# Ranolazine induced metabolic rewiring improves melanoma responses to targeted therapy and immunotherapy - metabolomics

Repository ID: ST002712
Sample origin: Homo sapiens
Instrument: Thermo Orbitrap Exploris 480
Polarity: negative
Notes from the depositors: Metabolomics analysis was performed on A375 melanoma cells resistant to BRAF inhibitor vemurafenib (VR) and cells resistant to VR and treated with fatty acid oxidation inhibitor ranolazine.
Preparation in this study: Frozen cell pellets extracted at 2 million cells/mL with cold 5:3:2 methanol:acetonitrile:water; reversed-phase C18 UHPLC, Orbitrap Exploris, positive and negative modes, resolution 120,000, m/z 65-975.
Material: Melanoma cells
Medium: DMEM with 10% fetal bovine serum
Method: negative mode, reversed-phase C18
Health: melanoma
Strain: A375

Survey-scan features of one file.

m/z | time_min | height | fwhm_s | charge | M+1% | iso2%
97.041 | 0.52 | 1.8e5 | 1 | - | - | -
74.025 | 0.52 | 3.8e5 | 2 | - | - | -
78.959 | 0.52 | 3.4e5 | 1 | - | - | -
174.955 | 0.52 | 1.0e5 | 25 | - | - | -
194.906 | 0.52 | 2.5e5 | 17 | - | - | -
86.025 | 0.53 | 2.5e5 | 3 | - | - | -
168.991 | 0.53 | 1.5e5 | 1 | - | - | -
216.854 | 0.53 | 1.3e5 | 2 | - | - | -
280.450 | 0.53 | 7.2e5 | 4 | - | - | -
527.971 | 0.53 | 2.4e5 | 2 | 1 | 13 | -
504.943 | 0.53 | 1.5e5 | 3 | - | - | -
302.052 | 0.53 | 1.4e5 | 4 | - | - | -
269.934 | 0.53 | 1.3e5 | 5 | - | - | -
622.927 | 0.53 | 1.2e5 | 2 | 1 | 48 | -
280.949 | 0.54 | 7.3e5 | 4 | 2 | 37 | -
115.040 | 0.54 | 2.7e5 | 5 | - | - | -
562.906 | 0.54 | 1.2e5 | 3 | 1 | 30 | -
215.982 | 0.54 | 1.2e5 | 4 | - | - | -
561.908 | 0.54 | 1.1e5 | 2 | - | - | -
438.914 | 0.54 | 8.7e4 | 2 | - | - | -
450.449 | 0.54 | 5.3e4 | 2 | - | - | -
98.025 | 0.54 | 3.1e5 | 2 | - | - | -
621.929 | 0.54 | 1.5e5 | 3 | - | - | -
129.092 | 0.54 | 1.4e5 | 14 | - | - | -
227.398 | 0.54 | 9.3e4 | 1 | - | - | -
75.009 | 0.55 | 6.0e5 | 5 | - | - | -
579.027 | 0.55 | 5.6e5 | 4 | 1 | 20 | 8
113.024 | 0.55 | 1.5e5 | 6 | - | - | -
171.139 | 0.55 | 1.5e5 | 16 | - | - | -
268.943 | 0.55 | 1.2e5 | 4 | - | - | -
374.943 | 0.55 | 9.7e4 | 2 | - | - | -
175.999 | 0.55 | 9.5e4 | 4 | - | - | -
432.971 | 0.55 | 8.9e4 | 4 | - | - | -
301.475 | 0.55 | 7.0e4 | 2 | - | - | -
268.937 | 0.55 | 4.0e5 | 4 | - | - | -
360.971 | 0.55 | 3.8e5 | 3 | 1 | 8 | -
320.062 | 0.55 | 3.3e5 | 4 | - | - | -
121.030 | 0.55 | 3.3e5 | 14 | - | - | -
183.996 | 0.55 | 2.7e5 | 4 | - | - | -
288.947 | 0.55 | 2.5e5 | 4 | - | - | -
206.968 | 0.55 | 2.3e5 | 2 | - | - | -
143.108 | 0.55 | 2.2e5 | 9 | - | - | -
129.056 | 0.55 | 2.2e5 | 10 | - | - | -
289.010 | 0.55 | 2.2e5 | 4 | - | - | -
99.020 | 0.55 | 1.8e5 | 6 | - | - | -
742.068 | 0.55 | 1.5e5 | 4 | - | - | -
506.055 | 0.55 | 9.9e4 | 3 | - | - | -
175.025 | 0.55 | 9.5e4 | 4 | - | - | -
436.956 | 0.55 | 6.8e4 | 3 | - | - | -
134.047 | 0.55 | 6.7e4 | 4 | - | - | -
273.966 | 0.55 | 6.6e4 | 2 | - | - | -
158.939 | 0.55 | 6.2e4 | 2 | - | - | -
135.045 | 0.55 | 5.7e4 | 4 | - | - | -
296.999 | 0.55 | 5.5e4 | 2 | - | - | -
307.959 | 0.55 | 4.8e4 | 2 | - | - | -
74.025 | 0.56 | 4.2e5 | 4 | - | - | -
86.025 | 0.56 | 2.9e5 | 2 | - | - | -
340.993 | 0.56 | 2.4e5 | 4 | - | - | -
157.087 | 0.56 | 2.1e5 | 5 | - | - | -
145.963 | 0.56 | 2.1e5 | 10 | - | - | -
285.911 | 0.56 | 1.8e5 | 2 | 1 | 22 | 15
161.046 | 0.56 | 1.6e5 | 29 | - | - | -
461.010 | 0.56 | 1.3e5 | 3 | - | - | -
306.961 | 0.56 | 1.1e5 | 4 | - | - | -
587.030 | 0.56 | 9.2e4 | 1 | - | - | -
598.902 | 0.56 | 9.0e4 | 3 | 1 | 63 | -
232.940 | 0.56 | 8.2e4 | 2 | - | - | -
578.901 | 0.56 | 7.4e4 | 4 | 1 | 50 | -
192.018 | 0.56 | 7.2e4 | 3 | - | - | -
395.906 | 0.56 | 7.0e4 | 2 | - | - | -
394.908 | 0.56 | 6.7e4 | 2 | - | - | -
450.946 | 0.56 | 6.7e4 | 2 | - | - | -
286.909 | 0.56 | 5.8e4 | 2 | - | - | -
305.069 | 0.56 | 6.3e5 | 4 | - | - | -
352.968 | 0.56 | 5.4e5 | 4 | 1 | 10 | -
269.436 | 0.56 | 4.2e5 | 4 | - | - | -
353.004 | 0.56 | 3.8e5 | 3 | - | - | -
303.035 | 0.56 | 3.3e5 | 3 | - | - | -
308.978 | 0.56 | 2.2e5 | 4 | - | - | -
377.013 | 0.56 | 2.1e5 | 3 | - | - | -
524.982 | 0.56 | 2.0e5 | 2 | - | - | -
208.974 | 0.56 | 1.8e5 | 3 | - | - | -
418.955 | 0.56 | 1.2e5 | 5 | - | - | -
305.571 | 0.56 | 1.1e5 | 4 | - | - | -
628.056 | 0.56 | 9.5e4 | 2 | - | - | -
319.007 | 0.56 | 9.1e4 | 3 | - | - | -
252.486 | 0.56 | 8.0e4 | 4 | - | - | -
577.903 | 0.56 | 7.8e4 | 4 | - | - | -
246.939 | 0.56 | 6.6e4 | 3 | - | - | -
240.977 | 0.56 | 6.4e4 | 4 | - | - | -
267.900 | 0.56 | 6.4e4 | 2 | - | - | -
289.961 | 0.56 | 5.3e4 | 2 | - | - | -
422.088 | 0.56 | 5.1e4 | 2 | - | - | -
546.964 | 0.56 | 4.8e4 | 2 | - | - | -
210.029 | 0.57 | 4.7e5 | 4 | - | - | -
266.900 | 0.57 | 4.6e5 | 2 | - | - | -
288.448 | 0.57 | 3.4e5 | 4 | - | - | -
268.916 | 0.57 | 2.6e5 | 2 | - | - | -
613.140 | 0.57 | 2.3e5 | 5 | - | - | -
289.445 | 0.57 | 1.5e5 | 4 | - | - | -
159.985 | 0.57 | 1.2e5 | 3 | - | - | -
268.445 | 0.57 | 1.2e5 | 4 | - | - | -
155.002 | 0.57 | 1.2e5 | 15 | - | - | -
289.512 | 0.57 | 6.9e4 | 2 | - | - | -
497.937 | 0.57 | 6.5e4 | 4 | - | - | -
615.014 | 0.57 | 5.2e4 | 2 | - | - | -
481.977 | 0.57 | 7.0e5 | 5 | - | - | -
68.014 | 0.57 | 3.5e5 | 33 | - | - | -
98.025 | 0.57 | 3.5e5 | 3 | - | - | -
264.943 | 0.57 | 2.0e5 | 2 | - | - | -
458.948 | 0.57 | 1.6e5 | 2 | - | - | -
87.045 | 0.57 | 1.5e5 | 9 | - | - | -
415.005 | 0.57 | 1.2e5 | 3 | - | - | -
445.015 | 0.57 | 1.1e5 | 2 | - | - | -
304.945 | 0.57 | 1.1e5 | 1 | - | - | -
269.443 | 0.57 | 8.4e4 | 2 | - | - | -
334.958 | 0.57 | 7.2e4 | 3 | - | - | -
91.030 | 0.57 | 6.5e4 | 1 | - | - | -
89.996 | 0.57 | 6.1e4 | 1 | - | - | -
402.011 | 0.57 | 5.8e5 | 4 | 1 | 13 | -
442.017 | 0.57 | 5.2e5 | 6 | 1 | 14 | -
174.947 | 0.57 | 3.7e5 | 1 | - | - | -
194.937 | 0.57 | 3.6e5 | 1 | - | - | -
178.973 | 0.57 | 1.6e5 | 2 | - | - | -
212.910 | 0.57 | 1.4e5 | 1 | - | - | -
336.973 | 0.57 | 1.3e5 | 4 | - | - | -
318.424 | 0.57 | 1.2e5 | 1 | - | - | -
213.908 | 0.57 | 1.1e5 | 1 | - | - | -
329.439 | 0.57 | 1.1e5 | 2 | - | - | -
317.925 | 0.57 | 1.1e5 | 2 | - | - | -
266.958 | 0.57 | 9.7e4 | 2 | - | - | -
145.051 | 0.57 | 5.6e4 | 31 | - | - | -
349.841 | 0.58 | 6.9e4 | 1 | - | - | -
401.016 | 0.58 | 4.9e4 | 4 | - | - | -
534.943 | 0.59 | 4.2e5 | 3 | - | - | -
98.967 | 0.59 | 1.5e5 | 2 | - | - | -
579.954 | 0.59 | 1.4e5 | 2 | - | - | -
136.892 | 0.59 | 6.9e5 | 2 | - | - | -
521.983 | 0.59 | 6.9e5 | 6 | 1 | 14 | -
380.939 | 0.59 | 6.8e5 | 2 | - | - | -
354.984 | 0.59 | 4.1e5 | 4 | - | - | -
372.994 | 0.59 | 3.7e5 | 3 | - | - | -
405.982 | 0.59 | 3.6e5 | 3 | - | - | -
308.005 | 0.59 | 2.5e5 | 3 | - | - | -
483.965 | 0.59 | 2.3e5 | 6 | 1 | 44 | -
74.025 | 0.59 | 2.1e5 | 1 | - | - | -
114.020 | 0.59 | 1.9e5 | 5 | - | - | -
580.938 | 0.59 | 1.8e5 | 4 | - | - | -
503.959 | 0.59 | 1.6e5 | 3 | - | - | -
362.929 | 0.59 | 1.5e5 | 2 | - | - | -
704.051 | 0.59 | 1.1e5 | 2 | - | - | -
619.960 | 0.59 | 1.1e5 | 2 | - | - | -
757.862 | 0.59 | 9.2e4 | 2 | - | - | -
500.972 | 0.59 | 8.8e4 | 2 | - | - | -
194.954 | 0.60 | 4.8e5 | 2 | - | - | -
173.009 | 0.60 | 4.7e5 | 3 | - | - | -
566.051 | 0.60 | 4.4e5 | 5 | 1 | 28 | -
230.991 | 0.60 | 4.0e5 | 2 | - | - | -
147.030 | 0.60 | 3.3e5 | 2 | - | - | -
197.895 | 0.60 | 2.4e5 | 4 | - | - | -
632.920 | 0.60 | 2.3e5 | 3 | - | - | -
385.818 | 0.60 | 2.0e5 | 2 | - | - | -
194.901 | 0.60 | 1.5e5 | 4 | - | - | -
98.956 | 0.60 | 1.3e5 | 2 | - | - | -
303.084 | 0.60 | 9.7e4 | 2 | - | - | -
459.031 | 0.60 | 9.5e4 | 2 | - | - | -
145.014 | 0.60 | 6.0e5 | 3 | - | - | -
446.820 | 0.60 | 4.5e5 | 3 | - | - | -
611.145 | 0.60 | 3.1e5 | 5 | 1 | 35 | -
454.976 | 0.60 | 2.9e5 | 3 | - | - | -
261.038 | 0.60 | 2.2e5 | 3 | - | - | -
178.884 | 0.60 | 2.2e5 | 4 | - | - | -
135.895 | 0.60 | 2.1e5 | 3 | - | - | -
67.342 | 0.60 | 1.6e5 | 5 | - | - | -
142.975 | 0.60 | 1.6e5 | 4 | - | - | -
236.957 | 0.60 | 1.3e5 | 1 | - | - | -
358.003 | 0.60 | 1.3e5 | 2 | - | - | -
333.060 | 0.60 | 1.3e5 | 3 | - | - | -
427.026 | 0.61 | 1.8e5 | 6 | - | - | -
387.010 | 0.61 | 1.7e5 | 2 | - | - | -
663.024 | 0.61 | 9.1e4 | 3 | - | - | -
678.914 | 0.61 | 9.0e4 | 2 | - | - | -
447.818 | 0.61 | 6.0e5 | 3 | - | - | -
371.015 | 0.61 | 4.9e5 | 2 | - | - | -
512.823 | 0.61 | 2.3e5 | 3 | - | - | -
384.820 | 0.61 | 1.6e5 | 2 | - | - | -
212.981 | 0.61 | 1.0e5 | 2 | - | - | -
359.015 | 0.61 | 1.0e5 | 3 | - | - | -
840.310 | 0.61 | 3.1e5 | 1 | - | - | -
230.007 | 0.61 | 3.1e5 | 2 | - | - | -
289.033 | 0.61 | 3.0e5 | 4 | - | - | -
334.880 | 0.61 | 2.4e5 | 2 | - | - | -
88.988 | 0.61 | 1.6e5 | 3 | - | - | -
490.882 | 0.61 | 1.5e5 | 2 | - | - | -
364.944 | 0.62 | 4.8e5 | 2 | - | - | -
642.774 | 0.62 | 3.0e5 | 3 | - | - | -
791.321 | 0.62 | 3.0e5 | 2 | - | - | -
241.012 | 0.62 | 2.6e5 | 3 | - | - | -
80.963 | 0.62 | 2.3e5 | 2 | - | - | -
701.942 | 0.62 | 2.2e5 | 3 | - | - | -
740.751 | 0.62 | 1.7e5 | 2 | - | - | -
588.075 | 0.62 | 1.7e5 | 5 | - | - | -
73.231 | 0.62 | 1.4e5 | 2 | - | - | -
644.769 | 0.62 | 1.1e5 | 2 | - | - | -
156.030 | 0.62 | 9.7e4 | 2 | - | - | -
603.966 | 0.62 | 6.8e5 | 3 | - | - | -
475.989 | 0.62 | 3.9e5 | 2 | - | - | -
545.795 | 0.62 | 3.3e5 | 3 | - | - | -
573.967 | 0.62 | 3.0e5 | 2 | - | - | -
424.966 | 0.62 | 2.7e5 | 3 | - | - | -
193.024 | 0.62 | 2.6e5 | 3 | - | - | -
468.992 | 0.62 | 2.3e5 | 2 | - | - | -
880.785 | 0.62 | 2.2e5 | 2 | - | - | -
171.006 | 0.63 | 4.9e5 | 3 | - | - | -
128.035 | 0.63 | 4.9e5 | 3 | - | - | -
287.841 | 0.63 | 4.1e5 | 1 | - | - | -
624.801 | 0.63 | 3.5e5 | 1 | - | - | -
526.824 | 0.63 | 3.3e5 | 2 | - | - | -
203.087 | 0.63 | 1.5e5 | 1 | - | - | -
225.840 | 0.63 | 3.8e5 | 1 | - | - | -
102.056 | 0.63 | 3.8e5 | 2 | - | - | -
188.866 | 0.63 | 3.4e5 | 1 | - | - | -
168.043 | 0.63 | 2.2e5 | 2 | - | - | -
110.985 | 0.63 | 1.9e5 | 2 | - | - | -
164.839 | 0.64 | 6.5e5 | 1 | - | - | -
167.834 | 0.64 | 3.8e5 | 1 | - | - | -
332.751 | 0.65 | 7.1e5 | 1 | - | - | -
472.695 | 0.65 | 6.8e5 | 1 | - | - | -
446.718 | 0.65 | 5.7e5 | 1 | - | - | -
448.715 | 0.65 | 5.4e5 | 1 | - | - | -
558.634 | 0.65 | 4.8e5 | 1 | - | - | -
238.863 | 0.65 | 2.6e5 | 1 | - | - | -
508.624 | 0.65 | 6.6e5 | 1 | - | - | -
296.822 | 0.65 | 5.2e5 | 1 | - | - | -
590.609 | 0.65 | 4.8e5 | 1 | - | - | -
414.736 | 0.65 | 4.7e5 | 1 | - | - | -
80.975 | 0.65 | 4.1e5 | 4 | - | - | -
82.972 | 0.66 | 2.9e5 | 3 | - | - | -
376.828 | 0.66 | 6.8e5 | 1 | - | - | -
174.931 | 0.66 | 6.5e5 | 1 | - | - | -
304.871 | 0.66 | 5.6e5 | 1 | - | - | -
288.859 | 0.66 | 3.5e5 | 1 | - | - | -
176.928 | 0.66 | 3.2e5 | 1 | - | - | -
466.880 | 0.66 | 6.6e5 | 1 | - | - | -
546.886 | 0.66 | 6.1e5 | 1 | - | - | -
244.898 | 0.66 | 5.8e5 | 1 | - | - | -
75.009 | 0.66 | 5.7e5 | 3 | - | - | -
702.861 | 0.66 | 5.2e5 | 1 | - | - | -
548.884 | 0.66 | 4.6e5 | 1 | - | - | -
342.931 | 0.66 | 4.5e5 | 1 | - | - | -
310.906 | 0.66 | 4.3e5 | 1 | - | - | -
618.861 | 0.66 | 4.2e5 | 1 | - | - | -
118.051 | 0.66 | 3.7e5 | 2 | - | - | -
700.864 | 0.66 | 3.6e5 | 1 | - | - | -
480.879 | 0.66 | 3.5e5 | 1 | - | - | -
354.911 | 0.66 | 3.2e5 | 2 | - | - | -
298.932 | 0.66 | 2.7e5 | 5 | - | - | -
217.048 | 0.66 | 2.6e5 | 1 | - | - | -
186.038 | 0.66 | 2.6e5 | 4 | - | - | -
170.043 | 0.66 | 2.5e5 | 1 | - | - | -
424.917 | 0.66 | 2.5e5 | 2 | - | - | -
680.813 | 0.66 | 2.4e5 | 1 | - | - | -
356.908 | 0.66 | 2.3e5 | 2 | - | - | -
466.863 | 0.66 | 2.2e5 | 1 | - | - | -
414.867 | 0.66 | 2.1e5 | 1 | - | - | -
490.925 | 0.67 | 7.3e5 | 2 | - | - | -
586.944 | 0.67 | 6.6e5 | 3 | - | - | -
200.973 | 0.67 | 6.1e5 | 3 | - | - | -
620.857 | 0.67 | 5.1e5 | 1 | - | - | -
184.960 | 0.67 | 4.9e5 | 2 | - | - | -
504.923 | 0.67 | 4.8e5 | 2 | - | - | -
252.947 | 0.67 | 4.7e5 | 2 | - | - | -
652.934 | 0.67 | 4.5e5 | 2 | - | - | -
436.914 | 0.67 | 4.4e5 | 2 | - | - | -
642.905 | 0.67 | 4.4e5 | 2 | - | - | -
644.902 | 0.67 | 4.4e5 | 2 | - | - | -
117.976 | 0.67 | 4.3e5 | 2 | - | - | -
408.904 | 0.67 | 4.3e5 | 2 | - | - | -
200.955 | 0.67 | 3.9e5 | 4 | - | - | -
141.013 | 0.67 | 3.7e5 | 3 | - | - | -
628.890 | 0.67 | 3.7e5 | 1 | - | - | -
342.913 | 0.67 | 3.5e5 | 1 | - | - | -
392.909 | 0.67 | 3.4e5 | 2 | - | - | -
98.025 | 0.67 | 3.2e5 | 4 | - | - | -
424.934 | 0.67 | 2.9e5 | 2 | - | - | -
586.926 | 0.67 | 2.9e5 | 2 | - | - | -
750.950 | 0.67 | 2.7e5 | 3 | - | - | -
782.868 | 0.67 | 2.5e5 | 1 | - | - | -
562.881 | 0.67 | 2.5e5 | 2 | - | - | -
666.867 | 0.67 | 2.4e5 | 1 | - | - | -
336.948 | 0.67 | 2.3e5 | 2 | - | - | -
380.953 | 0.67 | 2.0e5 | 3 | - | - | -
520.915 | 0.67 | 2.0e5 | 2 | - | - | -
476.909 | 0.67 | 1.8e5 | 1 | - | - | -
564.879 | 0.67 | 1.7e5 | 1 | - | - | -
68.014 | 0.67 | 1.5e5 | 5 | - | - | -
652.851 | 0.67 | 1.5e5 | 1 | - | - | -
690.842 | 0.67 | 1.4e5 | 1 | - | - | -
445.988 | 0.67 | 6.2e5 | 3 | - | - | -
246.960 | 0.67 | 4.5e5 | 3 | - | - | -
154.062 | 0.67 | 3.2e5 | 1 | - | - | -
88.040 | 0.67 | 3.0e5 | 3 | - | - | -
654.931 | 0.67 | 2.9e5 | 2 | - | - | -
712.890 | 0.67 | 2.6e5 | 2 | - | - | -
572.911 | 0.67 | 2.3e5 | 2 | - | - | -
438.911 | 0.67 | 2.0e5 | 2 | - | - | -
808.909 | 0.67 | 1.9e5 | 2 | - | - | -
254.944 | 0.67 | 1.6e5 | 2 | - | - | -
365.964 | 0.67 | 1.3e5 | 1 | - | - | -
668.908 | 0.67 | 1.2e5 | 2 | - | - | -
748.869 | 0.68 | 2.1e5 | 1 | - | - | -
638.918 | 0.68 | 2.0e5 | 1 | - | - | -
336.930 | 0.68 | 1.7e5 | 3 | - | - | -
165.028 | 0.68 | 1.6e5 | 3 | - | - | -
350.945 | 0.68 | 6.5e5 | 4 | - | - | -
115.040 | 0.68 | 3.0e5 | 6 | - | - | -
736.934 | 0.68 | 2.6e5 | 2 | - | - | -
513.976 | 0.68 | 2.4e5 | 3 | - | - | -
588.903 | 0.68 | 2.2e5 | 2 | - | - | -
682.924 | 0.68 | 1.6e5 | 2 | - | - | -
317.977 | 0.68 | 1.3e5 | 3 | - | - | -
236.065 | 0.68 | 1.2e5 | 1 | - | - | -
382.550 | 0.69 | 5.2e5 | 1 | - | - | -
365.982 | 0.69 | 2.2e5 | 3 | - | - | -
215.092 | 0.69 | 7.3e5 | 1 | - | - | -
280.078 | 0.69 | 6.5e5 | 1 | - | - | -
514.969 | 0.69 | 6.2e5 | 3 | - | - | -
362.081 | 0.69 | 6.1e5 | 1 | - | - | -
230.047 | 0.69 | 6.1e5 | 1 | - | - | -
294.094 | 0.69 | 6.1e5 | 1 | - | - | -
128.005 | 0.69 | 5.3e5 | 2 | - | - | -
257.103 | 0.69 | 3.9e5 | 1 | - | - | -
129.056 | 0.69 | 3.7e5 | 4 | - | - | -
526.087 | 0.69 | 3.5e5 | 1 | - | - | -
143.071 | 0.69 | 2.5e5 | 2 | - | - | -
157.087 | 0.69 | 2.5e5 | 10 | - | - | -
235.974 | 0.69 | 2.0e5 | 2 | - | - | -
462.938 | 0.69 | 1.9e5 | 4 | - | - | -
416.954 | 0.70 | 6.9e5 | 3 | - | - | -
460.959 | 0.70 | 6.8e5 | 3 | - | - | -
542.962 | 0.70 | 6.8e5 | 2 | - | - | -
624.965 | 0.70 | 6.6e5 | 2 | - | - | -
378.956 | 0.70 | 5.3e5 | 4 | - | - | -
498.957 | 0.70 | 5.2e5 | 3 | - | - | -
706.968 | 0.70 | 4.9e5 | 2 | - | - | -
580.960 | 0.70 | 4.8e5 | 3 | - | - | -
668.947 | 0.70 | 4.8e5 | 3 | - | - | -
402.974 | 0.70 | 3.7e5 | 2 | - | - | -
540.103 | 0.70 | 3.5e5 | 1 | - | - | -
692.953 | 0.70 | 3.2e5 | 2 | - | - | -
690.911 | 0.70 | 3.2e5 | 2 | - | - | -
528.947 | 0.70 | 3.1e5 | 4 | - | - | -
446.943 | 0.70 | 2.9e5 | 3 | - | - | -
610.949 | 0.70 | 2.9e5 | 2 | - | - | -
626.962 | 0.70 | 2.8e5 | 3 | - | - | -
788.971 | 0.70 | 2.8e5 | 3 | - | - | -
442.001 | 0.70 | 2.7e5 | 4 | - | - | -
544.959 | 0.70 | 2.6e5 | 3 | - | - | -
320.971 | 0.70 | 2.5e5 | 4 | - | - | -
364.940 | 0.70 | 2.5e5 | 3 | - | - | -
418.951 | 0.70 | 2.4e5 | 3 | - | - | -
462.956 | 0.70 | 2.4e5 | 2 | - | - | -
854.917 | 0.70 | 2.2e5 | 2 | - | - | -
772.914 | 0.70 | 2.2e5 | 3 | - | - | -
668.929 | 0.70 | 2.0e5 | 2 | - | - | -
418.933 | 0.70 | 1.5e5 | 2 | - | - | -
87.045 | 0.70 | 1.4e5 | 9 | - | - | -
772.997 | 0.70 | 6.2e5 | 3 | 1 | 35 | 35
758.981 | 0.70 | 5.1e5 | 2 | - | - | -
782.942 | 0.70 | 4.1e5 | 3 | - | - | -
620.978 | 0.70 | 3.6e5 | 2 | - | - | -
508.985 | 0.70 | 3.1e5 | 4 | - | - | -
662.963 | 0.70 | 2.5e5 | 3 | - | - | -
582.956 | 0.70 | 2.4e5 | 2 | - | - | -
404.004 | 0.70 | 2.3e5 | 8 | - | - | -
171.103 | 0.70 | 2.3e5 | 53 | - | - | -
774.955 | 0.70 | 2.0e5 | 2 | - | - | -
937.003 | 0.70 | 1.8e5 | 3 | - | - | -
225.062 | 0.70 | 1.7e5 | 1 | - | - | -
119.035 | 0.70 | 1.3e5 | 4 | - | - | -
67.666 | 0.70 | 1.2e5 | 2 | - | - | -
714.955 | 0.70 | 7.4e5 | 4 | - | - | -
239.077 | 0.70 | 6.2e5 | 3 | - | - | -
432.948 | 0.70 | 5.4e5 | 4 | - | - | -
194.989 | 0.70 | 4.9e5 | 7 | - | - | -
127.997 | 0.70 | 4.4e5 | 6 | - | - | -
769.010 | 0.70 | 3.3e5 | 2 | - | - | -
840.984 | 0.70 | 3.1e5 | 2 | - | - | -
864.945 | 0.70 | 2.9e5 | 3 | - | - | -
344.979 | 0.70 | 2.9e5 | 5 | - | - | -
686.924 | 0.70 | 2.8e5 | 2 | - | - | -
124.002 | 0.70 | 2.8e5 | 8 | - | - | -
68.780 | 0.70 | 2.2e5 | 3 | - | - | -
895.018 | 0.70 | 1.9e5 | 2 | - | - | -
142.975 | 0.70 | 1.9e5 | 4 | - | - | -
481.983 | 0.70 | 1.9e5 | 2 | - | - | -
708.966 | 0.70 | 1.8e5 | 2 | - | - | -
262.976 | 0.70 | 1.6e5 | 5 | - | - | -
672.991 | 0.70 | 1.6e5 | 6 | - | - | -
790.970 | 0.70 | 1.3e5 | 2 | - | - | -
